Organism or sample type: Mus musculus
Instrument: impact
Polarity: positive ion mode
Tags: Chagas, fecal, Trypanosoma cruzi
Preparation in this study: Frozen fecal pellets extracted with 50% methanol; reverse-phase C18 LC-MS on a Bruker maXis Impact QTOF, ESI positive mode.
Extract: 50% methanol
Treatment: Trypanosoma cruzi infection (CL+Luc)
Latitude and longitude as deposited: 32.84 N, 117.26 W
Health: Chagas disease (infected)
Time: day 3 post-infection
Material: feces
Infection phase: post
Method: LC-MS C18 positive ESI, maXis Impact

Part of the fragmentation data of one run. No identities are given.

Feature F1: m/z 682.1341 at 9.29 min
117.0949	100
679.4499	67
133.0891	60
175.1354	48
177.1140	41
99.0850	39
233.1785	36
679.1154	32
447.2922	31
115.0786	30
623.4030	30
419.2590	29
89.0642	29
157.1229	28
653.4075	27
505.3320	27
405.2453	25
493.3013	24
621.4104	24
593.3884	23
579.3768	23
521.3257	23

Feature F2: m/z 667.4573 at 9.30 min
117.0948	100
87.0483	73
664.1071	52
175.1372	52
664.4413	52
133.0901	46
177.1131	40
233.1773	34
664.7669	34
115.0785	30
477.3066	29
507.3158	28
89.0638	27
665.4393	27
463.2877	26
637.4123	25
157.1237	23
419.2648	22
447.2878	22
99.0841	21
405.2480	21
593.3841	20

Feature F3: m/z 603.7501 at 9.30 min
505.3347	100
447.2945	86
117.0940	77
175.1371	53
563.3813	52
551.3467	51
313.1991	48
371.2458	45
157.1060	43
389.2553	41
448.2964	41
435.2560	41
133.0885	40
433.2744	39
461.2895	34
519.3334	33
600.3932	33
157.1250	32
331.2105	30
493.3019	29
377.2213	28
319.1760	26

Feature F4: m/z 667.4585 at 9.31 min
117.0945	100
664.4373	58
157.1255	56
87.0486	54
133.0890	53
99.0847	43
175.1361	42
233.1797	38
447.2957	37
664.1052	31
563.3765	28
389.2477	27
651.4270	27
177.1156	27
81.0366	24
535.3470	24
664.7696	24
593.3810	24
507.3156	23
89.0652	22
405.2480	22
115.0778	22

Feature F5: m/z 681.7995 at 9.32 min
117.0949	100
175.1347	71
133.0901	55
679.4586	51
505.3304	50
563.3730	44
447.2933	43
177.1152	36
99.0845	35
233.1759	33
157.1245	31
144.0806	31
678.7803	29
115.0792	28
621.4151	25
678.4360	25
87.0489	23
363.2016	22
389.2536	22
679.1184	22
437.2395	21
667.4260	21

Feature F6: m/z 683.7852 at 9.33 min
683.7872	100
117.0953	16
505.3370	12
389.2522	9
133.0893	9
447.2908	8
157.1255	8
175.1365	8
87.0480	7
99.0845	6
681.4403	6
563.3846	6
491.3130	6
669.4041	5
371.2366	5
233.1779	5
433.2796	5
611.3639	4
115.0788	4
177.1170	4
405.2490	4
679.4577	4

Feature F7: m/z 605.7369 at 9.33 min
605.7380	100
447.2966	14
603.4076	11
117.0959	10
505.3384	9
389.2537	9
563.3756	8
506.3409	8
99.0857	7
461.2923	7
81.0360	6
331.2119	6
89.0630	5
377.2167	5
133.0890	5
432.7682	5
493.2973	5
433.2716	5
403.2527	5
157.1089	5
115.0800	5
548.3592	5

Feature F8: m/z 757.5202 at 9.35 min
757.5206	100
117.0948	15
175.1358	14
505.3336	11
563.3756	11
447.2951	10
233.1771	8
389.2498	8
621.4169	8
679.4631	8
157.1245	7
737.5042	6
99.0849	6
186.1269	6
157.1086	5
115.0795	4
506.3365	4
496.3319	4
564.3827	4
133.0884	4
313.2012	3
331.2100	3

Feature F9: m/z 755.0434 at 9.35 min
117.0944	100
175.1356	86
447.2932	67
389.2525	61
563.3744	60
505.3335	58
233.1763	50
621.4204	48
157.1264	39
737.4990	34
186.1266	31
679.4603	31
99.0848	27
115.0796	26
331.2109	24
157.1073	23
313.2013	19
133.0896	18
564.3796	17
751.8135	16
87.0489	14
622.4176	14

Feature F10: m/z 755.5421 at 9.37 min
117.0941	100
175.1357	91
447.2918	89
505.3355	86
389.2508	69
621.4160	65
563.3756	58
233.1770	54
115.0792	41
679.4581	41
737.4997	41
186.1267	38
157.1255	32
157.1069	31
99.0849	29
313.1988	28
331.2098	21
448.2983	21
87.0480	20
133.0885	18
564.3747	17
732.4852	17

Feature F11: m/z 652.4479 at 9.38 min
649.4266	100
117.0940	89
175.1356	83
389.2502	78
133.0893	68
447.2919	62
157.1254	50
648.9341	46
115.0782	40
233.1766	37
433.2736	34
649.7635	34
505.3266	33
563.3665	31
313.1976	31
621.4186	31
166.0932	29
375.2372	29
448.2985	28
89.0637	26
649.1935	26
639.3853	26

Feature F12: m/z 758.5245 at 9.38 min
758.5220	100
117.0944	32
505.3356	30
175.1357	28
447.2924	27
679.4628	25
389.2511	24
563.3764	23
756.5115	22
621.4149	21
438.2875	17
757.0098	17
737.5030	15
186.1263	14
157.1065	13
157.1240	13
233.1771	13
331.2101	12
467.3093	12
496.3286	12
409.2655	12
99.0845	11

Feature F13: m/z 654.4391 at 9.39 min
654.4346	100
447.2881	12
117.0946	11
133.0885	10
389.2456	10
505.3300	9
563.3748	9
175.1354	9
313.2014	7
89.0643	7
349.1821	6
99.0846	6
639.3887	5
621.4134	5
157.1235	5
186.1261	5
87.0490	4
144.0798	4
418.2552	4
166.0927	4
115.0776	4
233.1773	4

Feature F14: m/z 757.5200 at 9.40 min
757.5194	100
447.2935	16
117.0951	16
175.1345	14
505.3336	14
563.3758	11
679.4613	11
621.4185	11
389.2527	10
737.5022	10
157.1263	8
233.1769	8
186.1257	7
99.0848	6
438.2894	6
157.1062	6
115.0793	5
525.3520	5
496.3270	5
467.3103	5
331.2097	4
564.3778	4

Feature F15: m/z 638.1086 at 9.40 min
117.0941	100
635.6636	81
635.9117	74
447.2930	63
635.4072	52
635.0828	48
175.1366	46
87.0476	46
157.1247	40
99.0849	38
233.1759	35
563.3735	33
595.3691	33
389.2506	31
409.2661	31
157.1054	30
634.7470	29
607.4006	29
621.4146	29
511.3329	28
505.3362	27
313.1998	26

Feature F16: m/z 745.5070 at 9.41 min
117.0948	100
175.1346	82
389.2507	51
745.5148	49
115.0791	47
157.1260	43
563.3762	43
99.0852	42
447.2927	40
505.3334	39
621.4166	38
233.1775	38
87.0494	35
737.5010	33
742.4880	31
133.0896	30
525.3516	28
108.0901	27
679.4641	27
157.1067	24
743.5027	24
89.0645	23

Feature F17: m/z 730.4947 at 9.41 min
117.0945	100
728.4950	62
175.1358	57
233.1760	53
133.0891	52
115.0798	49
157.1232	44
727.8127	43
727.4707	43
177.1157	38
99.0849	28
87.0487	28
727.1335	25
698.4532	24
144.0814	24
639.3918	24
89.0634	22
435.2573	22
623.4019	22
389.2413	21
625.3812	21
447.2850	21

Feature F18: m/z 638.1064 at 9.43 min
117.0947	100
447.2921	85
175.1374	66
563.3744	57
389.2510	53
421.2437	49
505.3312	48
621.4174	45
635.4178	44
635.9111	44
537.3230	35
133.0886	34
595.3616	33
157.1255	33
635.6652	33
371.2377	32
331.2074	32
634.7463	28
506.3394	28
89.0648	27
233.1770	26
564.3799	25

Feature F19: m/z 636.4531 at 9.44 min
389.2510	100
117.0951	97
447.2917	87
634.4146	82
175.1354	78
634.7542	78
621.4172	77
505.3327	76
634.0823	74
563.3781	62
133.0897	60
595.3653	50
331.2067	45
157.1263	40
425.2611	40
177.1156	40
115.0792	39
305.1581	37
363.2004	37
438.2942	36
421.2436	34
313.2037	34

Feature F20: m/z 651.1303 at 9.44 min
648.7546	100
649.0888	96
649.4262	64
389.2487	42
117.0951	42
447.2912	37
648.6925	34
505.3288	34
648.9363	32
563.3735	28
648.0621	25
649.1847	25
648.4362	25
621.4184	23
175.1368	17
648.3954	17
233.1776	17
349.1869	16
581.3510	16
639.3935	15
407.2242	15
476.2970	14

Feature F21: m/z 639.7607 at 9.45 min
639.7587	100
637.9326	20
637.6815	15
447.2927	14
389.2500	12
117.0939	11
637.4312	11
505.3340	10
563.3751	10
621.4186	8
313.1990	7
454.2844	7
233.1766	7
595.3671	7
133.0891	6
638.1843	6
175.1380	6
367.2195	6
371.2422	6
380.2493	5
186.1268	5
115.0789	4

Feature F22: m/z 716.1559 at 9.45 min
175.1362	100
117.0941	94
133.0898	80
177.1147	65
115.0782	49
233.1784	47
99.0839	45
505.3344	42
712.7997	41
563.3768	40
157.1264	36
477.3076	35
389.2529	34
713.1379	31
89.0647	29
447.2990	29
712.4659	28
87.0482	28
621.4146	26
713.4330	26
679.4596	26
419.2638	25

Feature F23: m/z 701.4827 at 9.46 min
698.4537	100
698.9536	66
699.4561	39
117.0947	26
175.1353	25
133.0899	15
699.9570	14
233.1771	13
177.1153	13
157.1259	12
99.0850	10
115.0777	10
447.2867	8
698.7891	8
87.0485	8
698.1230	7
89.0641	7
405.2430	7
621.4183	7
477.3025	7
446.2852	6
454.2875	6

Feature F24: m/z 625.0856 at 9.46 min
625.0836	100
447.2942	10
621.4166	9
505.3333	9
117.0938	9
563.3746	9
389.2494	9
622.0284	9
175.1353	7
609.3757	6
374.2279	5
435.2574	5
491.3185	5
233.1772	5
331.2095	5
115.0794	5
133.0886	4
461.2914	4
186.1257	4
87.0490	4
432.2721	4
622.4286	4

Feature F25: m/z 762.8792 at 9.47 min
117.0943	100
175.1353	78
621.4167	75
505.3351	71
438.2892	71
389.2511	69
679.4594	69
737.5005	67
409.2675	66
447.2934	64
563.3736	64
496.3300	56
467.3104	53
233.1776	49
525.3522	45
380.2480	44
157.1251	43
554.3741	42
467.8119	39
99.0854	38
186.1264	37
583.3938	35

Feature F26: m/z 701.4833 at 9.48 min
698.4540	100
698.9557	65
117.0950	37
699.4556	33
175.1361	27
133.0896	27
99.0849	23
87.0488	18
157.1266	18
177.1160	18
447.2881	16
89.0641	15
505.3347	15
389.2483	15
433.2675	14
115.0789	13
405.2448	13
549.3499	13
233.1789	13
698.7955	13
699.9640	12
563.3763	12

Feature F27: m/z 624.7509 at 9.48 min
624.7498	100
117.0950	13
447.2964	13
389.2530	11
563.3828	10
175.1361	10
621.4203	9
622.0331	7
505.3385	7
609.3824	7
133.0899	6
319.1763	6
622.4154	6
313.1983	6
403.2479	6
461.2909	5
377.2159	5
233.1778	5
371.2442	5
89.0650	5
490.3160	5
115.0790	5

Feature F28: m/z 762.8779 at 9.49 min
117.0947	100
175.1356	84
737.5013	80
447.2947	78
505.3365	71
467.3110	67
496.3300	62
563.3777	62
621.4190	56
438.2908	53
679.4600	52
525.3532	51
409.2693	49
389.2530	43
380.2469	42
554.3746	41
99.0855	40
186.1263	38
233.1765	36
583.3917	35
115.0786	33
467.8135	28

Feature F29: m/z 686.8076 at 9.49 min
685.2132	100
117.0957	73
684.9619	60
133.0897	34
683.7847	31
175.1361	30
683.4518	27
89.0647	26
99.0849	26
87.0491	26
115.0795	25
684.1221	24
177.1163	22
681.4441	22
419.2616	21
405.2482	19
651.4316	19
449.2760	18
381.2390	17
157.1252	16
623.3982	16
233.1756	16

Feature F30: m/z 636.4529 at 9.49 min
634.4170	100
634.0827	87
634.7485	64
447.2928	20
389.2549	18
117.0944	15
505.3349	15
175.1341	14
563.3806	12
621.4179	10
87.0498	8
115.0805	8
454.2858	8
409.2689	8
380.2466	7
610.4013	7
448.2983	7
313.1982	7
157.1269	6
425.2640	6
233.1789	6
622.4312	6

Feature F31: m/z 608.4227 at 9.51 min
447.2967	100
117.0951	91
389.2534	86
175.1351	85
505.3343	69
563.3789	64
371.2396	58
605.4032	55
313.2014	50
87.0485	40
177.1163	38
448.3012	37
331.2094	36
564.3762	35
449.2685	35
565.3652	34
410.2570	33
133.0892	32
89.0652	31
233.1750	31
507.3190	26
555.3640	26

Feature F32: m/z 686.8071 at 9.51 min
685.2142	100
684.9638	77
117.0942	71
175.1352	63
683.4460	53
683.7897	37
133.0895	35
115.0779	32
447.2897	30
233.1757	29
87.0487	29
505.3340	29
593.3868	28
99.0849	28
389.2550	27
157.1259	25
651.4286	25
89.0646	24
684.4560	24
535.3405	23
177.1130	22
388.2455	22

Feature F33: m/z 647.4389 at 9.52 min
117.0951	100
644.0894	88
447.2915	76
505.3357	73
644.4218	64
175.1343	57
624.7523	55
621.4241	54
563.3819	47
623.3594	47
644.7570	46
389.2544	44
647.4327	42
89.0640	41
233.1786	40
625.0780	40
133.0903	40
496.3293	37
449.2390	36
625.4213	30
507.3060	29
313.1978	29

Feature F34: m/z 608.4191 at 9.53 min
389.2515	100
505.3340	85
447.2945	84
563.3762	66
605.0618	66
117.0944	59
175.1359	57
605.3972	46
391.2295	44
99.0845	40
565.3592	39
448.2986	38
507.3148	37
605.7307	36
133.0892	36
439.2777	35
410.2634	33
233.1759	31
157.1258	26
387.2346	26
371.2454	26
449.2726	25

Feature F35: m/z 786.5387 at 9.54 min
786.5395	100
447.2932	11
505.3345	10
389.2499	9
117.0940	8
563.3729	8
175.1356	7
621.4157	6
679.4598	5
737.5010	5
186.1265	5
233.1756	4
157.1234	3
622.4194	3
313.1978	3
738.5058	3
680.4628	2
331.2109	2
157.1082	2
764.5225	2
115.0795	2
764.8602	2

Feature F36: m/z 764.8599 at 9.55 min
764.8610	100
467.3088	28
175.1352	27
496.3295	26
117.0944	26
438.2875	25
409.2661	25
447.2931	25
389.2506	22
525.3500	19
679.4561	19
554.3708	18
737.4993	18
621.4149	17
505.3336	17
380.2449	16
563.3726	15
233.1754	15
496.8327	15
467.8098	13
157.1240	12
115.0795	12

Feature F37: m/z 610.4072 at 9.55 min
610.4047	100
447.2935	11
117.0949	10
313.2003	9
389.2522	9
505.3345	7
468.2944	7
175.1330	7
99.0847	6
391.2260	6
563.3758	6
449.2711	6
157.1058	6
438.2849	6
331.2112	5
177.1164	5
565.3557	4
409.2606	4
333.1876	4
157.1265	4
186.1283	4
87.0478	4

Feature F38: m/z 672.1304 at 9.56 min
117.0949	100
669.4293	72
447.2928	71
505.3302	53
563.3763	53
175.1353	52
669.9323	50
133.0892	46
389.2487	46
233.1761	43
99.0841	41
669.1019	38
157.1266	36
668.7717	36
115.0783	34
87.0489	33
407.2220	31
81.0362	30
177.1142	27
89.0645	26
581.3519	25
621.4167	24

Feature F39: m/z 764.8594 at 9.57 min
764.8603	100
467.3093	30
496.3291	26
438.2883	26
117.0936	25
175.1352	23
447.2932	23
525.3519	22
409.2672	21
679.4585	20
737.5002	19
621.4159	19
505.3347	19
389.2505	18
554.3727	17
563.3745	16
467.8110	16
438.7906	16
380.2464	15
233.1755	14
496.8312	14
186.1265	14

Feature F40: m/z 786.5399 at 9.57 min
786.5410	100
505.3330	10
447.2912	10
117.0945	9
389.2527	8
621.4176	7
563.3753	7
175.1362	7
679.4590	5
737.5015	4
764.5258	4
157.1077	4
157.1252	4
186.1263	4
233.1776	3
313.1979	3
331.2101	3
764.8650	3
564.3792	3
448.2948	3
506.3398	3
622.4212	3

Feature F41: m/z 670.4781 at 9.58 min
668.4376	100
117.0946	89
668.7700	81
668.1046	75
447.2881	58
175.1350	57
389.2527	54
505.3294	52
563.3680	50
621.4167	35
99.0852	34
157.1268	33
233.1749	29
313.1970	29
133.0882	28
349.1833	26
331.2059	24
115.0776	24
476.2997	23
87.0490	23
418.2571	22
639.3944	21

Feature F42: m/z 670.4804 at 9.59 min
668.4387	100
668.1037	89
668.7743	63
505.3306	52
447.2904	49
117.0946	46
175.1360	44
563.3739	43
389.2472	40
157.1262	26
233.1764	25
621.4131	23
639.3889	23
133.0906	22
476.2975	17
115.0799	16
87.0479	16
99.0836	16
313.2013	15
349.1852	15
534.3385	15
506.3360	14

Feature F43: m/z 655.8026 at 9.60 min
653.4208	100
447.2935	90
117.0941	87
653.7642	75
654.0938	74
175.1352	73
563.3810	62
505.3365	60
389.2503	58
621.4221	53
89.0641	52
233.1766	51
133.0893	42
115.0785	35
595.3650	32
425.2616	31
421.2397	30
99.0846	30
173.1015	29
157.1260	28
305.1585	27
177.1137	26

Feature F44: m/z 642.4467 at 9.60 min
639.4192	100
639.1653	82
117.0942	60
505.3322	57
640.4067	50
175.1368	49
638.9156	44
639.7641	44
133.0897	39
563.3786	39
639.6697	38
447.2918	37
389.2529	36
640.0920	34
640.9128	34
157.1238	33
405.2464	32
609.3912	30
607.4021	30
99.0833	29
374.2296	28
115.0788	26

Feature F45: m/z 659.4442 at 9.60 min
659.4406	100
447.2929	17
117.0949	16
389.2500	15
505.3383	15
563.3749	11
175.1355	10
233.1762	9
186.1269	9
425.2644	9
653.4083	9
483.3018	8
133.0896	8
89.0641	7
115.0792	7
621.4261	7
157.1258	7
396.2419	6
331.2109	6
512.3230	6
99.0850	6
380.2479	6

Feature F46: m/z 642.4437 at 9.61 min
639.4170	100
117.0946	88
157.1244	81
639.1675	74
447.2952	68
175.1358	65
640.4129	59
505.3362	51
389.2542	49
133.0901	49
563.3755	48
640.9170	47
621.4193	38
87.0473	37
115.0779	36
639.6708	36
607.3983	36
89.0639	34
490.3102	33
99.0841	31
233.1782	31
313.1992	30

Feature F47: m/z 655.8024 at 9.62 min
653.4260	100
653.7625	79
654.0985	73
117.0945	52
505.3331	52
447.2921	50
563.3756	49
621.4114	39
175.1350	39
389.2519	36
87.0496	29
133.0900	26
363.2000	26
483.3051	26
512.3258	25
233.1763	24
421.2414	24
595.3679	22
425.2614	21
454.2835	21
479.2826	19
537.3265	19

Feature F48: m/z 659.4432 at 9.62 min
659.4421	100
447.2941	18
389.2530	17
117.0947	13
505.3338	12
563.3787	12
175.1348	12
454.2862	11
621.4190	10
425.2648	9
157.1236	8
595.3644	7
133.0903	7
331.2121	6
305.1574	6
483.3029	6
313.2004	6
653.4064	6
380.2484	6
496.3275	6
233.1764	6
371.2443	6

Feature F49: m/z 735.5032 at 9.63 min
117.0948	100
732.4904	97
175.1357	71
732.1513	57
732.7403	55
133.0903	52
115.0793	49
732.9903	44
99.0847	38
89.0640	37
157.1255	37
731.8140	33
563.3733	33
732.8202	28
177.1118	28
621.4168	27
233.1762	27
87.0477	26
361.2179	25
389.2478	25
144.0810	23
391.2268	23

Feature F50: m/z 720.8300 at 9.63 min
117.0950	100
175.1355	64
133.0899	60
87.0487	48
99.0847	42
157.1252	40
233.1772	38
717.4691	34
717.8066	30
439.2802	24
177.1129	24
505.3217	24
711.4489	24
477.3004	24
449.2716	23
419.2648	23
718.4703	23
463.2910	23
653.4109	23
115.0798	22
151.0893	22
521.3283	22

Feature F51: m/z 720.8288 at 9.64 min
117.0943	100
175.1354	66
99.0848	45
717.4688	45
87.0478	41
133.0895	37
115.0799	36
157.1260	36
177.1141	32
89.0639	30
717.8033	29
233.1751	29
447.2849	27
718.1456	27
419.2605	26
718.4784	25
681.4348	22
535.3430	22
81.0358	21
623.3954	21
711.4525	20
432.2701	20

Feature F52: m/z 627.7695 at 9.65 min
117.0938	100
447.2926	81
175.1342	67
389.2521	61
621.4165	52
563.3791	50
157.1236	49
625.0827	47
505.3315	45
331.2092	42
624.7495	40
115.0789	38
313.2011	36
565.3500	35
99.0830	34
108.0900	34
460.3012	34
433.2780	31
477.3053	31
233.1772	30
410.2552	30
535.3399	30

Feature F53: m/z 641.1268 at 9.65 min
639.4204	100
638.7531	99
447.2920	83
639.0876	81
637.9316	65
505.3297	63
637.6817	60
117.0942	59
621.4164	57
175.1351	56
563.3775	54
609.3794	50
389.2517	46
638.1796	44
461.2925	43
233.1772	41
639.1649	41
380.2484	39
133.0901	37
377.2134	34
551.3378	34
157.1253	34

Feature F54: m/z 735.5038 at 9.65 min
117.0945	100
732.4823	93
731.8121	90
732.1461	78
175.1358	59
732.9955	55
157.1246	54
732.7352	53
133.0902	44
233.1788	41
563.3753	39
99.0846	38
505.3365	38
447.2920	36
732.8162	33
389.2526	29
115.0796	28
679.4567	27
89.0643	25
621.4182	23
549.3555	23
600.3764	22

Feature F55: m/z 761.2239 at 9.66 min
467.3094	100
447.2927	97
117.0948	96
737.4999	89
438.2885	89
496.3308	79
505.3347	78
409.2675	75
175.1360	75
525.3489	70
679.4595	70
621.4180	66
389.2512	63
380.2468	62
554.3738	55
525.8532	54
563.3770	51
467.8127	50
233.1767	48
186.1274	46
157.1249	40
496.8306	38

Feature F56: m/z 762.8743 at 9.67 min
447.2929	100
117.0942	95
679.4589	82
438.2886	80
505.3353	80
737.5007	80
621.4199	76
496.3312	76
467.3092	75
175.1359	70
563.3759	67
409.2675	56
389.2520	54
525.3513	51
233.1758	45
186.1270	44
761.1633	44
380.2473	42
157.1244	42
496.8333	41
554.3727	39
525.8546	35

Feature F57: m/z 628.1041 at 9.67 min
447.2922	100
117.0937	98
389.2511	91
626.4279	76
505.3355	66
621.4167	61
175.1359	59
563.3718	47
115.0793	43
410.2552	42
507.3194	39
177.1137	38
391.2308	38
233.1767	37
623.3976	34
409.2643	32
333.1923	31
99.0839	31
625.4095	31
157.1260	30
331.2114	30
133.0901	29

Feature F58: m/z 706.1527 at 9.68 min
117.0943	100
175.1356	98
703.1318	97
702.7972	74
115.0790	58
133.0896	53
703.4698	41
177.1154	35
99.0846	33
447.2921	33
389.2490	31
233.1768	30
667.4252	30
157.1270	29
505.3323	29
563.3727	28
681.4363	28
703.7947	27
621.4133	26
665.4385	26
702.4577	25
593.3905	25

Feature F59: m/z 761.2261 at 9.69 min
438.2878	100
737.5002	93
447.2936	91
117.0947	88
467.3099	87
175.1356	87
496.3310	87
679.4592	81
525.3511	78
409.2676	78
505.3345	70
389.2524	69
380.2465	65
467.8123	60
621.4208	59
554.3717	57
563.3755	56
438.7904	50
186.1267	47
496.8327	46
157.1249	45
525.8550	43

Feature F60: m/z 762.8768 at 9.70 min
117.0943	100
737.4997	94
467.3100	89
679.4608	82
563.3758	81
447.2932	80
505.3355	80
175.1356	79
621.4194	75
409.2683	72
496.3290	70
438.2885	69
525.3533	65
389.2519	65
554.3743	53
233.1771	53
380.2465	48
467.8125	45
438.7906	42
157.1257	41
99.0849	40
115.0785	40
